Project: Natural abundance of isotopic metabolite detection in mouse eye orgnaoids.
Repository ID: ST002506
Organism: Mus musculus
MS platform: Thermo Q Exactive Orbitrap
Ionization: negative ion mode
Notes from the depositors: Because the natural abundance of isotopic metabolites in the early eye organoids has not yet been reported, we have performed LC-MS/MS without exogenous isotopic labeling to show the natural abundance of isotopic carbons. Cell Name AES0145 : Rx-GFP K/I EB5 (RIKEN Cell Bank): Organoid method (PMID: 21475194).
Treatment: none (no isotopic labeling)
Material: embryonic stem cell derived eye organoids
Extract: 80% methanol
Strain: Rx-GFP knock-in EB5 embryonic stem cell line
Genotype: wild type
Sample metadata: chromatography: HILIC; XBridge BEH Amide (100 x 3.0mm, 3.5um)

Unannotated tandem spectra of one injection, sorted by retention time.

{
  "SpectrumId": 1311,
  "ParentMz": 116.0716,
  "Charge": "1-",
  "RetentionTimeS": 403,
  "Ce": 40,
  "peak_mz": [116.0716,112.1902],
  "I": [1.00,0.01]
}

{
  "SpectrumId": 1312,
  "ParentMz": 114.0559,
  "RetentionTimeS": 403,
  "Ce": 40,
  "peak_mz": [114.0560,68.0506],
  "I": [1.00,0.01]
}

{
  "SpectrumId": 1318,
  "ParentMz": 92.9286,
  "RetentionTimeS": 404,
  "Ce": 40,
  "peak_mz": [92.9286,59.6858,77.8820,83.4899],
  "I": [1.00,0.04,0.03,0.03]
}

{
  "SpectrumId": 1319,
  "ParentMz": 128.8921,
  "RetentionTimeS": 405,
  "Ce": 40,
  "peak_mz": [128.8922,73.6046,70.4602,60.4362,62.2205],
  "I": [1.00,0.02,0.01,0.01,0.01]
}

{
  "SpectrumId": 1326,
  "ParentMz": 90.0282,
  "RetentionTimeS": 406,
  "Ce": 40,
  "peak_mz": [90.0283,72.0172,67.5038,62.5339,82.9857,51.4413],
  "I": [1.00,0.02,0.01,0.01,0.01,0.01]
}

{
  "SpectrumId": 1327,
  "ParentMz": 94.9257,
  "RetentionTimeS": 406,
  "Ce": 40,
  "peak_mz": [94.9259,76.9706],
  "I": [1.00,0.03]
}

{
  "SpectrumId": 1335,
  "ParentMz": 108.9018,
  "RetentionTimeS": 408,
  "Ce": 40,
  "peak_mz": [108.9018,107.0241,51.0385],
  "I": [1.00,0.05,0.04]
}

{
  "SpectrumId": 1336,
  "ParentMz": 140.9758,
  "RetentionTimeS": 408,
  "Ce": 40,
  "peak_mz": [70.9461,59.0137,87.9730,62.0719],
  "I": [1.00,0.95,0.10,0.02]
}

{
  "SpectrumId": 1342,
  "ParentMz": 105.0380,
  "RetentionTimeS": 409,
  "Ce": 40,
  "peak_mz": [76.0397,61.0204,105.0381,60.0126],
  "I": [1.00,0.42,0.38,0.03]
}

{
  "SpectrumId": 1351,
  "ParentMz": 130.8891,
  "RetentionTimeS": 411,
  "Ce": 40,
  "peak_mz": [130.8893,85.0661,59.0136,87.0455],
  "I": [1.00,0.07,0.01,0.01]
}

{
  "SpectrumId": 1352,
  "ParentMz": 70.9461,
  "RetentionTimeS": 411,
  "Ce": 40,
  "peak_mz": [71.0139,70.9462],
  "I": [1.00,0.54]
}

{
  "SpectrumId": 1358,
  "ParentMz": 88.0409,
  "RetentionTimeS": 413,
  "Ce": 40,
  "peak_mz": [88.0409,71.0140,65.3714,52.0873,53.2335],
  "I": [1.00,0.04,0.01,0.01,0.01]
}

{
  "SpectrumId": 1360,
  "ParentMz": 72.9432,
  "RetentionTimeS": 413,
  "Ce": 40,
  "peak_mz": [72.9433,71.2351],
  "I": [1.00,0.44]
}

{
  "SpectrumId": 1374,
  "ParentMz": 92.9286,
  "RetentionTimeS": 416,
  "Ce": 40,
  "peak_mz": [92.9287,76.8341,79.2464,65.4135],
  "I": [1.00,0.03,0.03,0.02]
}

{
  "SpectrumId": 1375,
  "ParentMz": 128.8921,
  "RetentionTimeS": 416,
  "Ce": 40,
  "peak_mz": [128.8922,129.0556,129.0390,129.0645],
  "I": [1.00,0.14,0.09,0.02]
}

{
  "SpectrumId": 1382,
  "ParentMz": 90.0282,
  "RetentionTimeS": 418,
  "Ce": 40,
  "peak_mz": [90.0283,72.0175,75.5870,77.5496,60.2655,56.2775,55.4394],
  "I": [1.00,0.03,0.02,0.02,0.02,0.02,0.02]
}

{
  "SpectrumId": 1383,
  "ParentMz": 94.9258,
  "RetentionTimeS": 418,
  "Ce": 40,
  "peak_mz": [94.9259,60.4019,59.5348],
  "I": [1.00,0.02,0.02]
}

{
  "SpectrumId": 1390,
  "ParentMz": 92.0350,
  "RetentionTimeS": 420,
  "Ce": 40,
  "peak_mz": [92.0351,70.2958],
  "I": [1.00,0.02]
}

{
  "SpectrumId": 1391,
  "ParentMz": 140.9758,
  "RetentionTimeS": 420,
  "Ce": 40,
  "peak_mz": [70.9461,59.0137,87.9732,94.9944],
  "I": [1.00,0.41,0.07,0.03]
}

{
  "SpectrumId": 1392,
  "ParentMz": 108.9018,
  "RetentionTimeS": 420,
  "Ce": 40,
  "peak_mz": [108.9018,57.8798,61.8029,51.3363,59.0367],
  "I": [1.00,0.07,0.06,0.06,0.06]
}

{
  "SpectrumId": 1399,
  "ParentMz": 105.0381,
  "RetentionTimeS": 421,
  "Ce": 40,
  "peak_mz": [76.0397,61.0204,105.0381,58.0288,87.9396,70.8844,77.0917],
  "I": [1.00,0.54,0.44,0.04,0.02,0.02,0.02]
}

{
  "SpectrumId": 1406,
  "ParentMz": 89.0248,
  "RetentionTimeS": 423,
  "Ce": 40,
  "peak_mz": [89.0249,60.0877,66.9103,55.9423],
  "I": [1.00,0.02,0.02,0.02]
}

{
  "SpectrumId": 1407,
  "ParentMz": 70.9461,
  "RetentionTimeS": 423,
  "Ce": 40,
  "peak_mz": [70.9461,51.2129],
  "I": [1.00,0.41]
}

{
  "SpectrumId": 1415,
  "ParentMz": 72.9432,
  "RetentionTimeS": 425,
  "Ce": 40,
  "peak_mz": [72.9430,59.2698,68.1328,69.2626],
  "I": [1.00,0.83,0.76,0.68]
}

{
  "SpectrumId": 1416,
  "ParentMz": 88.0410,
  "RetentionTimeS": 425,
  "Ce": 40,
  "peak_mz": [88.0409,71.0138,85.4174,75.3396,66.5614],
  "I": [1.00,0.05,0.02,0.02,0.02]
}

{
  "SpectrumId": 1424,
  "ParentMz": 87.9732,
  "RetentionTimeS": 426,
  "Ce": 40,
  "peak_mz": [58.7931],
  "I": [1.00]
}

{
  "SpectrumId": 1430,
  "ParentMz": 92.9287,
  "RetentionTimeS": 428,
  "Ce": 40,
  "peak_mz": [92.9287,83.9672,76.0384,65.5593,87.5669,88.8521,66.5557,69.7335],
  "I": [1.00,0.02,0.02,0.02,0.02,0.02,0.02,0.02]
}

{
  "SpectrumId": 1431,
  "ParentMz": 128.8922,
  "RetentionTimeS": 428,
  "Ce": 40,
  "peak_mz": [128.8922,129.0390,129.0556,128.0083],
  "I": [1.00,0.29,0.21,0.01]
}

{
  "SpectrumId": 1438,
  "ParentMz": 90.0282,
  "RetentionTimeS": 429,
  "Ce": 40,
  "peak_mz": [90.0283,88.0126,65.6769,75.1367,55.8076,51.9372],
  "I": [1.00,0.03,0.02,0.02,0.01,0.01]
}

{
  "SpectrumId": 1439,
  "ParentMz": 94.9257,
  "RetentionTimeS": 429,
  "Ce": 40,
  "peak_mz": [94.9258,91.8376,91.3500,62.3237,55.8656,73.4081,92.6960,89.9906,51.6890,81.8524,58.9001],
  "I": [1.00,0.04,0.03,0.02,0.02,0.02,0.02,0.02,0.02,0.02,0.02]
}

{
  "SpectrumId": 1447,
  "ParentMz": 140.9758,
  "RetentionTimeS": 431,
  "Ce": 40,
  "peak_mz": [70.9461,59.0137,87.9732,59.9315],
  "I": [1.00,0.16,0.08,0.03]
}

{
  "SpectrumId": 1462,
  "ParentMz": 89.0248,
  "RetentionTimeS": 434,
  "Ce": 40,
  "peak_mz": [89.0249,75.0527,55.7065],
  "I": [1.00,0.01,0.01]
}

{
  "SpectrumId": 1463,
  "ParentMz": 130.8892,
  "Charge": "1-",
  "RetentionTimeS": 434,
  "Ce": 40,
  "peak_mz": [130.8893,85.0661,87.0458,59.0137,98.0789],
  "I": [1.00,0.10,0.03,0.02,0.01]
}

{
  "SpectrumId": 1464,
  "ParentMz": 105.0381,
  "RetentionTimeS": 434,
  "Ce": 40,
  "peak_mz": [76.0397,61.0204,105.0381,58.0288,60.0125],
  "I": [1.00,0.44,0.36,0.02,0.02]
}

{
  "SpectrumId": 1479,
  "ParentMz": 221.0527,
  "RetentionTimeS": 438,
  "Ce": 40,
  "peak_mz": [164.0344,89.9900,54.9633],
  "I": [1.00,0.75,0.58]
}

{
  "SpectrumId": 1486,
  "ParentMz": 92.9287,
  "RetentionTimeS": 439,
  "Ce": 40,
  "peak_mz": [92.9287,56.6094],
  "I": [1.00,0.03]
}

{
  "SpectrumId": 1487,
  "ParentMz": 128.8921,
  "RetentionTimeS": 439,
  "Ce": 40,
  "peak_mz": [128.8922,94.0511,85.9019,85.0888,69.9100],
  "I": [1.00,0.04,0.03,0.03,0.03]
}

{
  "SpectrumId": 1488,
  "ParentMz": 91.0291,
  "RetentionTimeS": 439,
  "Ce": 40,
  "peak_mz": [91.0288,81.1152,60.8991],
  "I": [1.00,0.04,0.03]
}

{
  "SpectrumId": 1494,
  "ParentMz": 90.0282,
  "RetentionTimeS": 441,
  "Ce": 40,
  "peak_mz": [90.0283,81.2174,54.4337,57.8987,65.2372],
  "I": [1.00,0.02,0.02,0.01,0.01]
}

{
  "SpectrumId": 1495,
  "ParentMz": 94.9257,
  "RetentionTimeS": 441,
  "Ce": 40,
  "peak_mz": [94.9258,75.9868,56.9855],
  "I": [1.00,0.02,0.02]
}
